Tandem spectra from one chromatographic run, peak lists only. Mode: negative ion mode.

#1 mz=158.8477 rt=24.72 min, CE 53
MZ = 52.053 84.868 91.993 158.848
Intensity = 37 46 61 100

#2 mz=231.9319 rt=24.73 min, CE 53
MZ = 61.988 91.991 99.927 113.956 194.919 202.933 223.053
Intensity = 100 15 14 9 9 10 11

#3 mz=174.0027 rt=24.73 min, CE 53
MZ = 53.990 61.988 91.992 92.123 99.933
Intensity = 8 100 15 13 11

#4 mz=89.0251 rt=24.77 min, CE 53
MZ = 56.700 62.559 63.323 71.014 87.009 89.025
Intensity = 2 2 2 4 4 100

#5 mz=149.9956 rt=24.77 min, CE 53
MZ = 56.970 64.128 88.074 91.990 110.640 124.607
Intensity = 35 40 52 100 43 43

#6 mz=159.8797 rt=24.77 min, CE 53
MZ = 58.043 61.988 91.990 102.904 131.088 141.869 159.880
Intensity = 9 69 13 11 12 100 78

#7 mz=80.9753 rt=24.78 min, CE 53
MZ = 57.178 61.974 71.823
Intensity = 92 93 100

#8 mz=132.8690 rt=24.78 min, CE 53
MZ = 52.006 68.996 76.955 132.869
Intensity = 9 53 13 100

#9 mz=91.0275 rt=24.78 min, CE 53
MZ = 60.496
Intensity = 100

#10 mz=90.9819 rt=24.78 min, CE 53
MZ = 53.951 54.163 70.328 78.332 79.763 86.550
Intensity = 83 100 96 88 94 88

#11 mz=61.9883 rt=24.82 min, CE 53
MZ = 61.988
Intensity = 100

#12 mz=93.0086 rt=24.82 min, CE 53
MZ = 53.266 67.759 78.216 79.387 93.010
Intensity = 81 96 91 78 100

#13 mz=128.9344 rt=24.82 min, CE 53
MZ = 52.117 59.403 59.783 81.299 84.944 100.034 111.249
Intensity = 15 17 17 19 100 18 19

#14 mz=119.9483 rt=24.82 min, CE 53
MZ = 61.988 62.438 69.885 70.509 83.546 88.683
Intensity = 100 4 3 4 4 4

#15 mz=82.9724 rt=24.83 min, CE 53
MZ = 54.648 61.165 64.892 72.217
Intensity = 86 90 95 100

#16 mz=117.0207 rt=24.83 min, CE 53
MZ = 52.943 73.030 91.989 91.994 99.927 108.996 117.021
Intensity = 10 100 17 15 28 10 20

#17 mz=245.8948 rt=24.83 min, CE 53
MZ = 61.988 91.993
Intensity = 100 2

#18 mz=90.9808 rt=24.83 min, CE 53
MZ = 53.742 72.430
Intensity = 69 100

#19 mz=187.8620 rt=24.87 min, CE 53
MZ = 61.988 141.869 159.880 187.862
Intensity = 100 65 46 7

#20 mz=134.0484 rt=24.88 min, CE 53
MZ = 59.994 80.985 107.038 134.049
Intensity = 21 23 67 100

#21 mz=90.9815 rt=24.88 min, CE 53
MZ = 54.576 54.579 59.225 68.434 70.544
Intensity = 66 83 73 100 88

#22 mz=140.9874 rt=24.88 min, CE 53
MZ = 55.022 56.455 61.346 70.128 84.942 89.728 91.992 108.793 112.509 120.554 129.461
Intensity = 66 74 80 82 73 88 99 89 87 100 90

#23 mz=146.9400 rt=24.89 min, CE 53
MZ = 61.988
Intensity = 100

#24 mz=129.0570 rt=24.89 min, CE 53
MZ = 72.217 73.017 84.944 90.278
Intensity = 14 16 100 21

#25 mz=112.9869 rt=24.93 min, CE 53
MZ = 68.996 112.987
Intensity = 100 4

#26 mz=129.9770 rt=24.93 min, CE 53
MZ = 61.988 64.625 81.570 91.990
Intensity = 100 2 2 2

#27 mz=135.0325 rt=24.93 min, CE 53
MZ = 65.015 66.010 89.025 91.932 92.026 118.076 135.032
Intensity = 38 11 20 11 100 8 73

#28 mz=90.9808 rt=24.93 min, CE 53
MZ = 55.816 73.011 76.162 86.996
Intensity = 83 98 87 100

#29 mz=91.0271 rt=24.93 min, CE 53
MZ = 52.368 52.941 53.380 60.335 69.037 78.345 82.447
Intensity = 75 73 82 86 100 77 85

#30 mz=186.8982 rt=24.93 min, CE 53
MZ = 56.973 61.988 94.859 122.896 183.934 186.899
Intensity = 3 100 4 46 4 8

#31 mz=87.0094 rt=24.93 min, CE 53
MZ = 53.585 54.766 56.636 57.836 66.594 83.626
Intensity = 90 76 85 100 98 92

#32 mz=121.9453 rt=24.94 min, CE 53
MZ = 61.988 66.035 77.023
Intensity = 100 14 9

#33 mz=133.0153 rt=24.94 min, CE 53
MZ = 54.982 61.950 68.996 71.014 87.000 91.990 91.995 97.937 127.883
Intensity = 13 13 100 18 15 32 17 18 17

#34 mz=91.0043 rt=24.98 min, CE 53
MZ = 51.925 54.518 56.101 65.037
Intensity = 83 86 74 100

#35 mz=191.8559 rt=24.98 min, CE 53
MZ = 61.988 63.993 91.991 120.106 145.864 155.911 163.874 191.855
Intensity = 100 8 9 5 57 5 33 5

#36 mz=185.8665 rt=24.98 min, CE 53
MZ = 53.079 57.976 61.988 63.004 91.991 139.874 157.884 176.055
Intensity = 5 13 100 7 9 63 47 8

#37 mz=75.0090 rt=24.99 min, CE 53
MZ = 56.459 63.845 75.009
Intensity = 10 12 100

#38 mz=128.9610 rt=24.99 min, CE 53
MZ = 51.937 54.467 57.206 60.757 67.123 82.997 84.944 92.271 92.664
Intensity = 14 16 16 16 15 18 100 16 19

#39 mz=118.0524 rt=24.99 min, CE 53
MZ = 51.482 56.002 83.348
Intensity = 74 86 100

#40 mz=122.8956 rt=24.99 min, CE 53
MZ = 51.864 54.054 64.198 89.762 91.205 91.992
Intensity = 64 67 62 85 65 100

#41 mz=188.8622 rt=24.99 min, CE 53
MZ = 52.940 55.033 61.988 91.989 91.994 124.893 142.870 148.066
Intensity = 9 8 100 13 12 34 26 10

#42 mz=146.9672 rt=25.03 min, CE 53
MZ = 61.988
Intensity = 100

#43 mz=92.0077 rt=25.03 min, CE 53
MZ = 52.445 64.778 64.974 67.814
Intensity = 100 91 99 92

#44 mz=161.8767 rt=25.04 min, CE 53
MZ = 66.036 114.095 118.032 129.848 143.866 161.877
Intensity = 18 18 22 23 100 79

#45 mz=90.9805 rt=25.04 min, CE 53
MZ = 56.452 79.270
Intensity = 86 100

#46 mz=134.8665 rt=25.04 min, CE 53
MZ = 55.013 65.015 66.010 66.050 89.025 91.990 92.026 134.867
Intensity = 7 58 20 8 19 18 100 68

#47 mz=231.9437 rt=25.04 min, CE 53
MZ = 55.587 56.143 57.814 61.988 68.742 91.990 99.927 158.271 199.698
Intensity = 7 6 6 100 6 13 13 7 7

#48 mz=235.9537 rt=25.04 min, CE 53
MZ = 61.988 67.073 67.944 91.990 192.090 229.997
Intensity = 100 8 7 14 9 8

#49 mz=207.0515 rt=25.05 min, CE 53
MZ = 61.988 78.102 78.107 132.133 188.781
Intensity = 100 64 65 68 80

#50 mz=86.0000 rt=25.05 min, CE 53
MZ = 53.266 55.309 58.692 73.261 86.000
Intensity = 20 19 21 23 100

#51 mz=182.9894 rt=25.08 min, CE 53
MZ = 68.996 112.987
Intensity = 100 25

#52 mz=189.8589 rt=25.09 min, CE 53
MZ = 61.988 143.867 161.877 189.860
Intensity = 100 62 44 6

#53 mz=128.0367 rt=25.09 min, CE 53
MZ = 60.025 91.991 102.112 128.037
Intensity = 8 11 8 100

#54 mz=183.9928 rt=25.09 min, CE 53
MZ = 57.976 68.996 69.999 87.076 95.013 112.987 113.990 115.028
Intensity = 18 100 51 8 7 9 22 8

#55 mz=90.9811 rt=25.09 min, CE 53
MZ = 51.505 55.549 66.722 68.228 75.511 84.221
Intensity = 85 87 96 100 98 88

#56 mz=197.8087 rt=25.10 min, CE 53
MZ = 53.991 61.988 106.919 131.039 162.841
Intensity = 6 100 7 7 9

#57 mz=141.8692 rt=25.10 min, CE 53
MZ = 50.094 51.233 52.517 53.594 60.651 62.638 66.964 91.992 126.829
Intensity = 76 77 79 65 73 85 99 96 100

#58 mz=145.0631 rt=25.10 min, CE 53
MZ = 51.090 61.790 66.588 71.102 77.707 79.189 86.746 91.993 125.457 138.283
Intensity = 64 77 81 74 75 71 84 100 82 82

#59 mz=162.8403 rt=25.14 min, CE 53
MZ = 61.988 89.865 91.989 91.994 162.840
Intensity = 16 3 3 3 100

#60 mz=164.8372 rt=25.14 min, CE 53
MZ = 51.952 78.960 91.990 164.837
Intensity = 7 8 21 100

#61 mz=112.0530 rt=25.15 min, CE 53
MZ = 50.000 50.739 59.850 61.388 71.508 83.816 94.648 112.053
Intensity = 6 6 6 7 7 9 10 100

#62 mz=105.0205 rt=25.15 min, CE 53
MZ = 59.014 60.702 71.425 81.382 84.165
Intensity = 100 11 11 13 13

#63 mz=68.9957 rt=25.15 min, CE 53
MZ = 69.010
Intensity = 100

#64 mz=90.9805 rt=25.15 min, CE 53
MZ = 51.057 54.004 56.965
Intensity = 86 90 100

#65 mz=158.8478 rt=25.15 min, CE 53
MZ = 59.484 62.694 73.807 142.929 142.941 158.848
Intensity = 40 37 44 42 42 100

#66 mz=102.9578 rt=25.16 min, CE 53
MZ = 54.789 66.898 77.358 78.777 96.827 100.090
Intensity = 100 82 86 90 83 83

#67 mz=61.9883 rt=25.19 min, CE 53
MZ = 61.988
Intensity = 100

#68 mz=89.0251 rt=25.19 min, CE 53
MZ = 66.242 71.014 77.133 77.394 89.025
Intensity = 2 4 2 3 100

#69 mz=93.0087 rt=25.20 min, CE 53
MZ = 55.104 56.220 87.772 93.010
Intensity = 79 69 100 95

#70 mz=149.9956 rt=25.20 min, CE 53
MZ = 81.045 91.992 106.005 116.940 149.996
Intensity = 63 100 65 56 85

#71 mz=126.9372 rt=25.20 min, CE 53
MZ = 63.792 82.947 111.641 122.058 125.412
Intensity = 8 100 8 8 8

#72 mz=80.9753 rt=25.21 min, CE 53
MZ = 52.880 65.760 68.293
Intensity = 90 100 96

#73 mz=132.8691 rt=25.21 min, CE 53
MZ = 68.996 71.014 91.992 92.107 110.021 115.005 126.150 132.869
Intensity = 55 15 17 10 12 12 11 100

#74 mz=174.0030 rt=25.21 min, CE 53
MZ = 61.988 73.919 90.892 91.990 91.995 97.898 129.999
Intensity = 100 9 8 12 12 7 9

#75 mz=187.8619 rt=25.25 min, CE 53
MZ = 61.988 141.869 159.880 187.862
Intensity = 100 66 43 5

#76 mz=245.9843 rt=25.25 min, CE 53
MZ = 61.988
Intensity = 100

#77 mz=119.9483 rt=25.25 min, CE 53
MZ = 53.153 54.388 61.988 82.168 97.101
Intensity = 3 3 100 3 4

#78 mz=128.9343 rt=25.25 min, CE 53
MZ = 60.370 66.381 67.348 84.943 91.989 91.994 95.251 104.520
Intensity = 15 16 18 100 32 20 17 16

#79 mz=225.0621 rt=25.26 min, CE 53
MZ = 59.014 61.988 66.958 87.926 91.993 104.929
Intensity = 24 100 19 54 49 73

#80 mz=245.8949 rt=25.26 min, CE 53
MZ = 61.988
Intensity = 100

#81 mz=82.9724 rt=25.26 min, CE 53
MZ = 59.403 59.976 63.002 79.370
Intensity = 84 81 80 100

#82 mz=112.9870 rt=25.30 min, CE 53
MZ = 68.996 112.987
Intensity = 100 3

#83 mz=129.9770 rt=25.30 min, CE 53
MZ = 56.262 61.988 63.799 65.554 88.295 95.092
Intensity = 3 100 2 3 2 2

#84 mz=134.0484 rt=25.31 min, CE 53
MZ = 65.015 91.991 107.038 134.049
Intensity = 15 14 34 100

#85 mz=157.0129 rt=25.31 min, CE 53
MZ = 56.137 58.294 61.637 62.868 66.249 84.158 88.530 89.025 91.990 97.784 103.524
Intensity = 30 35 35 31 31 42 33 100 86 34 40

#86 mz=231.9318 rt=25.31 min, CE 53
MZ = 61.988 99.927 114.056 124.853 146.968 149.160 212.834
Intensity = 100 14 8 8 10 7 7

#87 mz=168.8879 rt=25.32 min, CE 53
MZ = 61.988 76.540 91.992 122.896
Intensity = 100 32 72 80

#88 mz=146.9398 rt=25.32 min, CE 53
MZ = 61.988
Intensity = 100

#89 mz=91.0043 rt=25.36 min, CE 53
MZ = 59.391 59.800 66.614
Intensity = 93 91 100

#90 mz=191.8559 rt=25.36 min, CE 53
MZ = 61.988 145.863 163.874 173.073
Intensity = 100 54 41 4

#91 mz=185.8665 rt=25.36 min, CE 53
MZ = 57.976 61.988 139.874 157.884
Intensity = 7 100 61 41

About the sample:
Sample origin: Mus musculus
Acquired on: Thermo Q Exactive Orbitrap
Treatment: intracerebroventricular leptin
Time: 4 h after injection
Material: duodenum intestinal content
Dose: 3 µg per mouse
This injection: chromatography: HILIC; Merck SeQuant ZIC-HILIC (150 x 2.1 mm, 5 µm); sample source: Intestinal content
Dataset: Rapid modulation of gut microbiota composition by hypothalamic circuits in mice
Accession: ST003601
